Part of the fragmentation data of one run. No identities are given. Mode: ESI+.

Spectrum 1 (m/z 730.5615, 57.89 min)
mass=184.0731;height=44.8
mass=339.2892;height=62.9
mass=340.2926;height=100.0
mass=341.2953;height=58.6
mass=390.2769;height=9.4
mass=391.2800;height=14.1
mass=392.2824;height=9.1
mass=730.5645;height=3.3

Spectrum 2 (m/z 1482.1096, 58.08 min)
mass=718.7063;height=6.9
mass=719.7877;height=14.6
mass=720.7264;height=100.0
mass=734.7396;height=15.1
mass=735.7765;height=16.2
mass=736.7783;height=10.7
mass=747.8340;height=21.7
mass=748.8104;height=13.4
mass=753.8408;height=7.6
mass=762.7007;height=72.5
mass=763.7228;height=9.7
mass=776.6395;height=13.8
mass=945.8026;height=9.8
mass=1423.3879;height=10.7

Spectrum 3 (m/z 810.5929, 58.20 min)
mass=146.9818;height=100.0
mass=184.0732;height=46.3
mass=467.2531;height=4.7
mass=605.5505;height=47.0
mass=606.5532;height=10.7
mass=627.5318;height=75.8
mass=628.5352;height=17.6
mass=751.5242;height=24.9
mass=752.5280;height=5.8
mass=810.5978;height=9.3

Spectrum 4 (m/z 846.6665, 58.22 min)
mass=184.0156;height=39.3
mass=661.7812;height=31.5
mass=705.7734;height=20.5
mass=786.6684;height=13.7
mass=787.7020;height=95.3
mass=788.7371;height=100.0
mass=828.9169;height=4.5

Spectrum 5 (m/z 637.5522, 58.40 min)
mass=213.2292;height=3.1
mass=289.2237;height=3.0
mass=305.3282;height=6.9
mass=307.3234;height=100.0
mass=309.2977;height=4.5
mass=311.2729;height=8.3
mass=563.5940;height=3.3
mass=581.3287;height=16.3
mass=601.5868;height=3.0
mass=619.6677;height=25.6

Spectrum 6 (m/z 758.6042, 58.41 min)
mass=183.9793;height=100.0
mass=489.2653;height=5.9
mass=504.4111;height=6.2
mass=617.6199;height=13.0
mass=659.6118;height=12.2
mass=660.6000;height=10.0

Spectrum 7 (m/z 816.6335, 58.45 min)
mass=184.0257;height=100.0
mass=184.9990;height=26.3
mass=185.9926;height=10.6
mass=369.2010;height=3.1
mass=693.5332;height=4.2
mass=757.6201;height=15.1
mass=773.5796;height=13.3

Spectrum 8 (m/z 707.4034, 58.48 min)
mass=184.0395;height=45.6
mass=184.9970;height=5.0
mass=322.0400;height=28.4
mass=351.3937;height=100.0
mass=439.3181;height=19.9
mass=561.7198;height=4.5
mass=566.7078;height=5.6
mass=583.6135;height=7.1
mass=587.6161;height=25.8
mass=609.6389;height=43.6
mass=688.7205;height=4.8
mass=690.2390;height=49.3

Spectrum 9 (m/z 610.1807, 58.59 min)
mass=147.0657;height=6.1
mass=149.0449;height=16.4
mass=221.0845;height=36.1
mass=239.0952;height=9.8
mass=266.9992;height=16.6
mass=281.0514;height=23.6
mass=285.0098;height=24.5
mass=299.0617;height=14.5
mass=326.9659;height=3.8
mass=344.9766;height=4.2
mass=355.0699;height=100.0
mass=400.9845;height=18.7
mass=415.0370;height=10.4
mass=418.9951;height=4.8

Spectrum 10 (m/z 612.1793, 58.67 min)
mass=149.0448;height=20.0
mass=221.0843;height=38.9
mass=223.0807;height=14.1
mass=266.9986;height=12.2
mass=281.0509;height=19.2
mass=283.0483;height=12.5
mass=285.0097;height=18.8
mass=287.0068;height=11.8
mass=299.0612;height=12.2
mass=355.0696;height=66.8
mass=356.0702;height=47.2
mass=357.0674;height=100.0
mass=402.9822;height=17.4
mass=417.0338;height=12.5

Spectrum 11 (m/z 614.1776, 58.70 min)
mass=149.0448;height=33.2
mass=221.0843;height=37.0
mass=222.0851;height=20.3
mass=223.0806;height=37.5
mass=268.9955;height=23.3
mass=283.0482;height=30.8
mass=285.0093;height=19.6
mass=287.0069;height=38.5
mass=355.0699;height=19.7
mass=356.0704;height=34.5
mass=357.0675;height=100.0
mass=358.0679;height=52.8
mass=359.0653;height=54.5
mass=404.9809;height=22.5

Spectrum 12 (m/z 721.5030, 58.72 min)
mass=184.0396;height=100.0
mass=185.0811;height=22.7
mass=364.3171;height=3.4
mass=580.7761;height=5.3
mass=581.7277;height=5.0
mass=597.6587;height=5.1
mass=598.7048;height=7.8
mass=663.6641;height=12.7
mass=703.7914;height=6.4
mass=704.7492;height=3.1

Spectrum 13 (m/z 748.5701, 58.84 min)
mass=184.0285;height=16.5
mass=185.0010;height=3.8
mass=605.6764;height=8.7
mass=606.7218;height=14.2
mass=607.6746;height=100.0

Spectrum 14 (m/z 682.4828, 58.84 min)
mass=266.2048;height=7.9
mass=297.2574;height=24.7
mass=311.2638;height=61.5
mass=323.2925;height=9.3
mass=325.2585;height=7.9
mass=369.3584;height=16.1
mass=442.3522;height=8.6
mass=508.5892;height=10.0
mass=534.4717;height=9.1
mass=562.5959;height=21.9
mass=640.5196;height=9.1
mass=663.8537;height=8.6
mass=664.6786;height=59.8
mass=665.5621;height=100.0

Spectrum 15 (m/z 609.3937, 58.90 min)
mass=440.2072;height=8.2
mass=441.2088;height=9.2
mass=495.2669;height=6.0
mass=496.2687;height=47.8
mass=497.2715;height=100.0
mass=552.3323;height=16.1
mass=553.3348;height=67.5
mass=609.3975;height=12.6

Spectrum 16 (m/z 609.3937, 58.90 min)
mass=221.0728;height=4.5
mass=281.0791;height=4.7
mass=355.1071;height=100.0
mass=371.2083;height=5.2
mass=496.3729;height=3.3
mass=497.3589;height=5.5
mass=552.4536;height=18.7
mass=553.4247;height=54.8
mass=577.1989;height=3.9

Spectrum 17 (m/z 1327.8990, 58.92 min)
mass=439.2924;height=6.6
mass=440.3384;height=5.6
mass=495.3234;height=28.8
mass=496.3135;height=25.7
mass=497.3343;height=7.1
mass=551.4604;height=19.3
mass=552.4172;height=22.8
mass=553.4346;height=7.4
mass=607.4706;height=23.2
mass=608.4697;height=34.6
mass=609.4764;height=14.9
mass=663.5589;height=67.6
mass=664.5500;height=100.0
mass=665.5589;height=53.7

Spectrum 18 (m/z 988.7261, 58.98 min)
mass=606.4706;height=7.2
mass=628.7465;height=15.9
mass=646.7478;height=28.0
mass=663.6653;height=10.5
mass=808.9773;height=14.5
mass=810.7316;height=20.0
mass=825.7151;height=9.9
mass=826.9247;height=20.2
mass=836.7963;height=7.5
mass=857.2016;height=9.6
mass=927.1857;height=8.6
mass=930.9665;height=16.7
mass=943.8456;height=8.2
mass=970.8777;height=100.0

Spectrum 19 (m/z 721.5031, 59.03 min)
mass=184.1016;height=100.0
mass=184.9660;height=11.3
mass=401.3062;height=3.8
mass=580.7042;height=13.7
mass=604.5259;height=4.4
mass=703.9021;height=4.1

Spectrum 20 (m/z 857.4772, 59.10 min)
mass=184.0892;height=13.7
mass=194.9652;height=100.0
mass=658.7441;height=9.6
mass=685.6008;height=3.3
mass=759.6630;height=3.5
mass=769.7946;height=7.6
mass=770.5670;height=18.7
mass=796.9948;height=4.4
mass=797.7232;height=21.0
mass=798.7271;height=30.7
mass=799.7437;height=5.8
mass=838.9334;height=5.6
mass=839.9132;height=17.6
mass=840.8151;height=4.8

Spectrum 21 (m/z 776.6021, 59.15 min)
mass=120.9662;height=7.9
mass=164.0086;height=20.7
mass=184.0734;height=100.0
mass=185.0771;height=4.2
mass=307.2998;height=4.1
mass=385.2740;height=8.1
mass=465.2377;height=5.9
mass=613.5560;height=5.8
mass=635.5374;height=10.2
mass=636.5411;height=3.2
mass=733.5145;height=32.1
mass=734.5179;height=9.8

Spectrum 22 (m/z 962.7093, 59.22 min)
mass=91.8935;height=32.8
mass=104.9082;height=36.4
mass=135.0523;height=31.9
mass=184.0732;height=51.5
mass=267.0045;height=39.4
mass=280.7878;height=34.2
mass=299.1209;height=34.2
mass=426.9317;height=40.7
mass=596.3504;height=35.4
mass=752.5607;height=39.6
mass=766.3474;height=36.8
mass=798.5422;height=100.0
mass=822.5320;height=51.3
mass=882.4802;height=37.6

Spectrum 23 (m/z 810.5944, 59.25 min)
mass=146.9818;height=100.0
mass=184.0733;height=66.3
mass=467.2533;height=5.5
mass=605.5507;height=47.4
mass=606.5533;height=9.6
mass=627.5319;height=76.4
mass=628.5355;height=15.8
mass=751.5237;height=24.7
mass=752.5286;height=5.1
mass=810.6008;height=9.7

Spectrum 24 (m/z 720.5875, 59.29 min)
mass=183.9963;height=100.0
mass=579.5889;height=21.6

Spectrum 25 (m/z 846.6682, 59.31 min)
mass=183.9680;height=12.9
mass=659.6930;height=3.3
mass=660.7045;height=5.7
mass=661.6766;height=100.0
mass=705.0214;height=4.0
mass=705.6697;height=84.2
mass=786.6796;height=7.9
mass=787.6547;height=52.0
mass=788.7571;height=15.1
mass=802.6758;height=3.1
mass=803.5941;height=12.2
mass=828.7821;height=5.7

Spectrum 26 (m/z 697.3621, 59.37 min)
mass=305.3205;height=21.9
mass=323.3286;height=100.0
mass=340.0361;height=32.8
mass=680.2743;height=56.0

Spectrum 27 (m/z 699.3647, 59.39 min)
mass=306.3712;height=6.3
mass=323.3358;height=100.0
mass=324.3599;height=43.1
mass=325.3676;height=51.5
mass=340.0458;height=15.8
mass=341.0422;height=11.2
mass=342.0624;height=23.6
mass=680.7155;height=10.9
mass=681.7612;height=27.8
mass=682.4122;height=80.7

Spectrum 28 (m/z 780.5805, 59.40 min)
mass=363.2889;height=22.6
mass=387.3375;height=22.1
mass=388.3118;height=38.0
mass=389.3185;height=20.3
mass=390.3184;height=21.9
mass=392.3335;height=85.4
mass=393.3190;height=100.0
mass=394.2944;height=41.7
mass=418.3489;height=83.9
mass=421.3455;height=21.4
mass=639.6187;height=86.8
mass=721.5804;height=30.5
mass=761.6168;height=16.3
mass=762.6345;height=44.1

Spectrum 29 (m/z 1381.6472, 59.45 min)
mass=558.7083;height=12.5
mass=784.7218;height=13.4
mass=786.8583;height=21.0
mass=787.7371;height=22.5
mass=814.7731;height=100.0
mass=815.8672;height=11.6
mass=870.6545;height=14.6
mass=909.2175;height=15.5
mass=1015.8951;height=23.7
mass=1076.8958;height=14.6
mass=1178.0787;height=15.7
mass=1178.9518;height=16.4
mass=1322.1945;height=12.7
mass=1364.2368;height=31.3

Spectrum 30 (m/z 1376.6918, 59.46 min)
mass=788.6770;height=62.1
mass=792.6053;height=39.6
mass=795.0178;height=33.6
mass=810.6636;height=61.5
mass=850.8922;height=53.8
mass=875.8511;height=37.8
mass=936.8708;height=37.1
mass=1011.7289;height=32.8
mass=1012.8542;height=100.0
mass=1214.9125;height=65.0
mass=1216.2157;height=34.1
mass=1316.8616;height=45.1
mass=1358.0028;height=83.1
mass=1359.2991;height=43.6

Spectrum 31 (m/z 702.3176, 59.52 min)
mass=339.3099;height=26.1
mass=364.2840;height=100.0
mass=392.4122;height=3.2
mass=684.5989;height=11.7

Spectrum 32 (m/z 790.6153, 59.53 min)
mass=184.0307;height=70.8
mass=185.0232;height=16.3
mass=186.0243;height=4.1
mass=605.6492;height=100.0

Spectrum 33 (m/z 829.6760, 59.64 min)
mass=184.0109;height=100.0
mass=630.7126;height=15.1
mass=770.7128;height=4.8
mass=786.6678;height=3.5
mass=811.7723;height=35.8

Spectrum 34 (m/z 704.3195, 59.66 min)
mass=183.9897;height=80.6
mass=327.3359;height=7.8
mass=339.3634;height=24.3
mass=340.3967;height=33.3
mass=341.3742;height=21.0
mass=364.2870;height=83.1
mass=365.3573;height=100.0
mass=366.3057;height=38.3
mass=378.2432;height=17.6
mass=392.3124;height=78.1
mass=393.3435;height=8.0
mass=563.5782;height=97.4
mass=685.5946;height=24.3
mass=686.6917;height=58.2

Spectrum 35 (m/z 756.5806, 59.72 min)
mass=363.3058;height=9.5
mass=364.2885;height=19.7
mass=365.2703;height=14.3
mass=392.3220;height=39.5
mass=393.3033;height=52.8
mass=394.2927;height=28.0
mass=615.6011;height=100.0
mass=697.5305;height=13.5
mass=737.6465;height=3.4
mass=738.6174;height=16.0

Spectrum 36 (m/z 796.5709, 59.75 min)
mass=184.0444;height=21.2
mass=615.7438;height=5.4
mass=655.6722;height=100.0
mass=656.2778;height=3.8
mass=736.7036;height=13.1
mass=737.6435;height=9.2

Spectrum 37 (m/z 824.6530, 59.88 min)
mass=183.9945;height=72.8
mass=184.9975;height=4.2
mass=641.6317;height=16.8
mass=681.6805;height=3.3
mass=682.6930;height=6.8
mass=683.6918;height=52.8
mass=765.5798;height=100.0

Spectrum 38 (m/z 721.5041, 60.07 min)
mass=183.9919;height=100.0
mass=184.9770;height=21.3
mass=186.0297;height=3.8
mass=359.2871;height=5.9
mass=364.2329;height=12.1
mass=371.0237;height=18.4
mass=372.0146;height=4.7
mass=597.6187;height=5.6
mass=623.6259;height=4.6
mass=663.5873;height=5.9
mass=679.5718;height=4.5
mass=703.7034;height=8.9
mass=704.6490;height=16.2
mass=705.5526;height=11.2

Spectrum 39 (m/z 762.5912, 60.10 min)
mass=124.9999;height=6.7
mass=184.0733;height=100.0
mass=185.0769;height=12.2
mass=186.0777;height=3.5
mass=294.3156;height=26.0

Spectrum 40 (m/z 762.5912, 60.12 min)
mass=183.9927;height=100.0
mass=184.9874;height=14.6
mass=185.9705;height=3.3
mass=294.2871;height=43.9
mass=296.3215;height=3.8
mass=621.6677;height=8.7
mass=637.6326;height=5.3
mass=638.6374;height=6.6
mass=663.4750;height=13.9

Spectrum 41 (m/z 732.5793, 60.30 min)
mass=184.0604;height=14.4
mass=339.3690;height=7.9
mass=340.3492;height=13.6
mass=341.3403;height=7.8
mass=364.3416;height=74.9
mass=365.3236;height=100.0
mass=366.3229;height=50.3
mass=367.3721;height=19.7
mass=368.3718;height=34.9
mass=369.3923;height=24.3
mass=392.3776;height=37.7
mass=393.3488;height=55.9
mass=394.3469;height=33.9
mass=714.6788;height=41.5

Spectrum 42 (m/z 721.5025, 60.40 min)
mass=183.9948;height=100.0
mass=184.9999;height=10.2
mass=565.6875;height=4.3
mass=580.7456;height=3.9
mass=703.6957;height=6.7

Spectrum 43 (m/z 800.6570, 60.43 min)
mass=184.0046;height=100.0
mass=184.9826;height=17.5
mass=185.9802;height=3.6
mass=658.7020;height=4.3
mass=659.6553;height=31.7
mass=740.7227;height=5.7
mass=757.6016;height=9.4
mass=782.7615;height=7.0
mass=800.6637;height=11.5

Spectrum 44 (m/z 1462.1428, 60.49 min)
mass=339.2310;height=17.1
mass=392.3811;height=24.2
mass=589.6814;height=8.9
mass=590.5547;height=13.0
mass=591.5803;height=9.5
mass=713.5369;height=12.8
mass=714.7133;height=9.4
mass=730.6058;height=34.9
mass=731.6189;height=100.0
mass=732.6334;height=63.8
mass=982.6570;height=38.5
mass=1049.8602;height=13.0
mass=1339.0709;height=12.5
mass=1426.2877;height=9.7

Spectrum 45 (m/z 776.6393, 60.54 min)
mass=184.0331;height=100.0
mass=184.9425;height=20.8
mass=185.9568;height=4.7
mass=652.6985;height=4.3

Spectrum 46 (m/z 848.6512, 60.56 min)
mass=124.9999;height=3.7
mass=184.0733;height=100.0
mass=848.6583;height=32.9

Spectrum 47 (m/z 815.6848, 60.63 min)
mass=183.9895;height=100.0
mass=184.9865;height=25.8
mass=186.0036;height=8.5
mass=797.7863;height=23.3

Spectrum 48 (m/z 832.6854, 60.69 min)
mass=183.9691;height=40.2
mass=386.3204;height=13.8
mass=418.2945;height=27.0
mass=446.3414;height=53.1
mass=447.3417;height=90.1
mass=448.3173;height=49.9
mass=633.6348;height=48.8
mass=647.7289;height=32.0
mass=670.7037;height=12.4
mass=691.5849;height=100.0
mass=773.4812;height=51.5
mass=774.6559;height=11.8
mass=803.4714;height=19.9
mass=814.6666;height=42.4

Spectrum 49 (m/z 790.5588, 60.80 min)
mass=183.9951;height=83.1
mass=184.9463;height=19.0
mass=185.9489;height=6.2
mass=605.5785;height=100.0
mass=649.6202;height=4.3
mass=692.5474;height=3.1
mass=731.6351;height=3.9
mass=747.5707;height=16.4
mass=771.7444;height=3.3

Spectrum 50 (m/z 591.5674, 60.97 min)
mass=279.1898;height=3.7
mass=291.2687;height=3.1
mass=307.3279;height=92.3
mass=308.3245;height=23.3
mass=309.3365;height=100.0
mass=310.3047;height=18.8
mass=313.3196;height=5.0
mass=323.3418;height=3.3
mass=325.3250;height=28.9
mass=327.3386;height=31.8
mass=335.2589;height=19.2
mass=572.7324;height=6.2
mass=573.6416;height=30.6
mass=574.4909;height=4.5

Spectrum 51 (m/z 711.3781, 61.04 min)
mass=319.3042;height=10.1
mass=337.3798;height=48.0
mass=340.0891;height=13.6
mass=442.3400;height=5.2
mass=564.7398;height=7.1
mass=565.6248;height=100.0
mass=587.6128;height=40.2
mass=590.6747;height=15.6
mass=591.6332;height=57.0
mass=612.6343;height=18.9
mass=613.6468;height=22.7
mass=692.5931;height=6.7
mass=693.7591;height=19.4
mass=694.4528;height=19.1

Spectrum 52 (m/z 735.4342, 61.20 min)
mass=183.9915;height=34.0
mass=322.0040;height=26.6
mass=361.3923;height=34.5
mass=379.3995;height=100.0
mass=589.6224;height=6.9
mass=592.7131;height=5.8
mass=593.6634;height=13.2
mass=594.6460;height=14.9
mass=611.5713;height=12.7
mass=615.5989;height=6.2
mass=637.6481;height=9.8
mass=716.8056;height=4.0
mass=717.8217;height=9.9
mass=718.4598;height=22.3

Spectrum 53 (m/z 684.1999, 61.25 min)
mass=147.0657;height=9.5
mass=149.0449;height=24.4
mass=207.0324;height=10.8
mass=221.0845;height=44.8
mass=225.0429;height=22.2
mass=239.0951;height=11.2
mass=281.0512;height=17.4
mass=285.0098;height=14.6
mass=299.0616;height=10.4
mass=341.0178;height=100.0
mass=355.0699;height=64.6
mass=359.0286;height=61.5
mass=400.9843;height=16.0
mass=429.0885;height=38.1

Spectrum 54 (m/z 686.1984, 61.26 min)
mass=149.0449;height=49.2
mass=221.0845;height=66.1
mass=225.0431;height=36.0
mass=341.0178;height=90.1
mass=342.0184;height=50.9
mass=343.0157;height=100.0
mass=355.0700;height=59.7
mass=356.0706;height=35.6
mass=357.0676;height=63.4
mass=359.0287;height=63.8
mass=360.0292;height=40.0
mass=361.0262;height=63.3
mass=429.0884;height=22.8
mass=431.0871;height=49.3

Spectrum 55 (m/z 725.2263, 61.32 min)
mass=361.3589;height=31.1
mass=362.3824;height=19.9
mass=364.2796;height=100.0
mass=365.3526;height=50.8
mass=600.6561;height=19.8
mass=601.6501;height=13.6
mass=626.7542;height=9.0
mass=627.6932;height=24.5
mass=666.5980;height=34.2
mass=667.6171;height=6.6
mass=681.7176;height=57.0
mass=682.5883;height=25.7
mass=706.8357;height=17.0
mass=707.7430;height=28.1

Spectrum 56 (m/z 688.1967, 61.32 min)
mass=149.0448;height=30.8
mass=221.0844;height=40.0
mass=223.0806;height=34.6
mass=341.0173;height=33.4
mass=342.0181;height=38.1
mass=343.0154;height=100.0
mass=344.0161;height=44.8
mass=345.0126;height=35.9
mass=357.0676;height=62.5
mass=361.0262;height=64.6
mass=362.0261;height=26.5
mass=363.0239;height=28.5
mass=431.0865;height=35.3
mass=433.0838;height=26.0

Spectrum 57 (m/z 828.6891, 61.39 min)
mass=120.9660;height=21.2
mass=145.9978;height=4.7
mass=164.0083;height=31.1
mass=184.0732;height=100.0
mass=185.0769;height=6.1
mass=335.3307;height=9.2
mass=463.2213;height=3.0
mass=489.2376;height=12.2
mass=648.6276;height=3.4
mass=665.5858;height=6.3
mass=687.5684;height=30.1
mass=705.5781;height=4.0
mass=785.5454;height=34.4

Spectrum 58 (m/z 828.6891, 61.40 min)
mass=183.9647;height=7.3
mass=442.3305;height=7.6
mass=507.3153;height=3.5
mass=629.7195;height=4.4
mass=666.7416;height=46.5
mass=687.6388;height=15.9
mass=705.6442;height=8.9
mass=785.6318;height=100.0
mass=810.7650;height=4.0
mass=828.6772;height=10.3

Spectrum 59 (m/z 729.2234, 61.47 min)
mass=339.3801;height=13.8
mass=340.3805;height=11.4
mass=364.3113;height=11.5
mass=390.3077;height=100.0
mass=391.3921;height=63.1
mass=392.3939;height=42.7
mass=393.3072;height=23.7
mass=669.4492;height=58.9
mass=670.5743;height=24.4
mass=671.6473;height=11.0
mass=685.6731;height=23.9
mass=710.7615;height=23.7
mass=711.6936;height=59.5
mass=712.7413;height=13.6

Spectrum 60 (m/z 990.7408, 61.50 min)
mass=390.0811;height=7.1
mass=630.6958;height=11.6
mass=648.8190;height=60.0
mass=666.7663;height=6.9
mass=746.2812;height=7.5
mass=796.8928;height=8.7
mass=810.8040;height=29.9
mass=814.8022;height=6.8
mass=828.6672;height=23.9
mass=888.7809;height=6.5
mass=916.9495;height=10.6
mass=932.0822;height=11.0
mass=972.8813;height=100.0
mass=973.8083;height=11.7

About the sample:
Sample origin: Homo sapiens
Mass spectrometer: LTQ Orbitrap Velos
Study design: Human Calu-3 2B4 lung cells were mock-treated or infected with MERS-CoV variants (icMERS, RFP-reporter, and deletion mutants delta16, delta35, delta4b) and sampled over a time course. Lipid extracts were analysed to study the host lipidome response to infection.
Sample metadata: treatment: MERS-CoV delta16 mutant infection; method: lipidomics, positive mode; time: 12 hours; material: Calu-3 2B4 cells
Dataset: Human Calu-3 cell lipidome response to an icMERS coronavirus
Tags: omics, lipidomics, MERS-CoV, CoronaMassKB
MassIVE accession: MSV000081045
